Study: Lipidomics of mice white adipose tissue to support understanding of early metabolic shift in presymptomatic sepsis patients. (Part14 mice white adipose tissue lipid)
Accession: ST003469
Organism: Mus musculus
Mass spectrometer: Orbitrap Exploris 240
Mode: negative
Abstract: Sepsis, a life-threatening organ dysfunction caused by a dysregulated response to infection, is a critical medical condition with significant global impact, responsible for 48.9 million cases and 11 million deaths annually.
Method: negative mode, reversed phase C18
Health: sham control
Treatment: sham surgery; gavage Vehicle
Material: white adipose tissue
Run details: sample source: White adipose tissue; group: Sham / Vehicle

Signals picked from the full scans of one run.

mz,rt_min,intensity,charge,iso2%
201.071,1.06,1.6e5,-,-
519.995,1.07,9.5e5,1,-
582.002,1.07,8.2e5,1,22
203.087,1.07,7.1e5,-,-
845.165,1.07,6.3e5,1,51
544.997,1.07,5.4e5,1,-
547.073,1.07,5.1e5,1,29
509.966,1.07,3.4e5,-,-
549.010,1.07,3.2e5,1,-
477.068,1.07,3.0e5,-,-
203.074,1.07,2.8e5,-,-
470.019,1.07,2.7e5,-,-
519.078,1.07,2.4e5,-,-
517.968,1.08,1.1e6,1,26
515.957,1.08,1.0e6,1,-
814.061,1.08,9.5e5,1,-
530.024,1.08,9.3e5,1,-
571.973,1.08,8.0e5,1,64
864.090,1.08,7.3e5,1,-
534.969,1.08,3.8e5,1,43
475.071,1.08,3.7e5,-,-
826.117,1.08,3.5e5,-,-
553.048,1.08,3.2e5,1,-
546.073,1.08,3.0e5,-,-
590.341,1.08,2.9e5,-,-
552.273,1.08,2.8e5,-,-
571.054,1.08,2.8e5,-,-
565.998,1.08,2.0e5,-,-
538.981,1.08,1.8e5,-,-
591.977,1.08,1.7e5,-,-
614.341,1.08,1.7e5,-,-
497.910,1.09,5.1e5,1,86
339.200,1.09,4.8e5,1,-
600.007,1.09,4.3e5,-,-
496.305,1.09,3.1e5,-,-
589.978,1.09,2.2e5,-,-
501.904,1.09,1.8e5,-,-
547.939,1.09,1.7e5,-,-
221.155,1.11,1.6e5,-,-
476.278,1.13,4.6e5,1,-
551.983,1.13,3.0e5,1,59
526.294,1.13,1.7e5,-,-
528.273,1.14,4.6e5,1,-
562.012,1.14,3.7e5,1,22
526.315,1.15,1.8e5,1,-
408.252,1.16,4.4e5,1,-
609.038,1.16,3.8e5,1,31
225.897,1.16,1.8e5,-,-
239.949,1.16,1.6e5,-,-
297.047,1.22,2.3e5,-,-
607.077,1.23,2.4e5,1,30
626.002,1.23,2.3e5,1,65
636.031,1.24,2.5e5,1,36
434.267,1.24,1.6e5,1,-
497.946,1.26,7.1e5,1,87
283.031,1.26,5.6e5,-,-
501.941,1.26,1.7e5,1,-
563.033,1.27,3.9e5,1,-
341.049,1.27,2.9e5,-,-
571.929,1.27,1.7e5,1,93
221.842,1.28,4.2e5,-,-
207.837,1.28,3.6e5,-,-
489.277,1.28,2.0e5,1,-
219.845,1.29,6.6e5,-,-
473.282,1.29,4.2e5,1,-
205.840,1.29,3.6e5,-,-
215.868,1.29,3.3e5,-,-
217.866,1.29,2.5e5,-,-
229.920,1.29,1.7e5,-,-
616.362,1.30,1.8e5,1,-
229.874,1.32,1.9e5,-,-
511.962,1.33,8.1e5,1,81
634.333,1.33,3.2e5,1,-
299.002,1.33,2.5e5,-,-
515.957,1.33,2.2e5,1,-
696.304,1.33,2.2e5,1,-
382.077,1.33,1.9e5,-,-
210.950,1.34,7.6e5,-,-
426.031,1.34,7.4e5,1,56
587.960,1.34,7.1e5,1,92
221.025,1.34,5.1e5,-,-
493.242,1.34,3.4e5,1,-
742.182,1.34,2.3e5,1,-
904.110,1.34,2.2e5,1,65
571.972,1.34,1.9e5,1,64
591.956,1.34,1.8e5,3,-
463.095,1.35,1.1e6,1,28
436.059,1.35,1.0e6,1,45
499.072,1.35,8.6e5,1,60
446.088,1.35,6.2e5,1,-
509.100,1.35,5.3e5,-,-
579.062,1.35,5.3e5,1,26
597.988,1.35,5.0e5,1,63
608.318,1.35,4.6e5,1,-
670.288,1.35,4.3e5,1,-
555.978,1.35,3.5e5,1,-
818.181,1.35,3.4e5,1,-
582.000,1.35,3.1e5,1,40
526.091,1.35,2.9e5,1,37
480.310,1.35,2.9e5,1,-
530.024,1.35,2.0e5,1,-
563.068,1.35,1.9e5,1,-
549.987,1.35,1.8e5,-,-
560.017,1.35,1.7e5,-,-
298.047,1.36,8.2e5,-,-
724.207,1.36,2.5e5,1,-
366.114,1.36,2.2e5,-,-
714.178,1.36,1.9e5,-,-
738.275,1.36,1.7e5,-,-
695.254,1.36,1.7e5,-,-
299.027,1.36,1.6e5,-,-
299.043,1.37,5.2e5,1,-
528.309,1.37,3.7e5,-,-
398.027,1.37,2.1e5,-,-
423.074,1.37,1.7e5,1,37
512.058,1.38,1.7e5,-,-
225.008,1.39,1.1e6,-,-
573.926,1.39,3.8e5,-,-
493.133,1.39,2.1e5,-,-
447.064,1.40,1.1e6,1,25
963.100,1.40,2.7e5,-,-
572.384,1.40,2.3e5,-,-
656.020,1.41,7.8e5,1,50
674.026,1.41,4.0e5,1,-
608.989,1.41,3.8e5,1,54
619.016,1.41,3.6e5,1,-
645.073,1.41,3.2e5,1,-
629.988,1.41,2.8e5,1,47
203.074,1.41,2.8e5,-,-
641.378,1.41,2.0e5,-,-
650.046,1.41,1.8e5,-,-
240.059,1.42,1.3e6,1,-
993.203,1.42,1.2e6,1,72
225.025,1.42,1.2e6,-,-
241.056,1.42,1.1e6,-,-
645.992,1.42,9.3e5,1,72
594.014,1.42,8.9e5,1,-
497.092,1.42,7.8e5,1,45
203.087,1.42,7.8e5,-,-
604.042,1.42,7.3e5,1,-
621.092,1.42,5.6e5,1,-
627.067,1.42,5.2e5,1,38
510.101,1.42,4.5e5,-,-
640.016,1.42,4.3e5,1,-
549.091,1.42,3.8e5,1,92
974.154,1.42,3.7e5,1,-
620.092,1.42,2.9e5,-,-
533.118,1.42,2.8e5,-,-
511.099,1.42,2.7e5,-,-
623.028,1.42,2.7e5,-,-
561.041,1.42,2.6e5,-,-
544.038,1.42,2.5e5,-,-
688.039,1.42,2.5e5,-,-
445.084,1.42,2.0e5,-,-
433.103,1.42,2.0e5,-,-
703.348,1.42,1.8e5,-,-
201.071,1.42,1.6e5,-,-
750.182,1.43,9.3e5,1,46
731.256,1.43,8.7e5,1,27
509.100,1.43,8.1e5,-,-
760.210,1.43,6.2e5,1,54
487.112,1.43,4.5e5,-,-
507.121,1.43,3.8e5,1,-
593.097,1.43,2.3e5,-,-
328.098,1.45,2.0e5,-,-
583.985,1.46,3.6e5,1,-
663.997,1.46,2.3e5,-,-
621.957,1.47,3.7e5,1,102
625.952,1.47,2.4e5,-,-
485.338,1.48,8.5e5,1,-
677.981,1.49,3.3e5,-,-
506.289,1.49,2.8e5,1,-
462.080,1.51,9.2e5,1,87
591.987,1.51,8.9e5,1,24
447.064,1.51,5.7e5,-,-
225.008,1.51,5.4e5,-,-
466.074,1.51,2.7e5,1,-
417.207,1.51,2.7e5,-,-
436.132,1.51,1.9e5,-,-
430.097,1.51,1.6e5,1,-
581.958,1.52,9.9e5,1,60
563.033,1.52,9.0e5,1,30
524.336,1.52,4.1e5,1,-
637.053,1.52,2.7e5,1,33
655.976,1.52,2.5e5,1,56
571.929,1.52,2.4e5,1,79
433.103,1.52,1.6e5,1,-
666.001,1.52,1.6e5,1,23
549.070,1.53,1.6e5,1,-
627.983,1.54,4.4e5,1,66
609.059,1.54,3.0e5,1,44
638.011,1.54,3.0e5,1,35
653.086,1.56,2.5e5,1,-
449.043,1.57,3.4e5,1,20
493.069,1.57,2.3e5,1,21
521.082,1.57,2.1e5,1,35
234.761,1.57,1.7e5,-,-
371.066,1.57,1.6e5,1,-
655.061,1.58,8.7e5,1,33
673.987,1.58,6.7e5,1,67
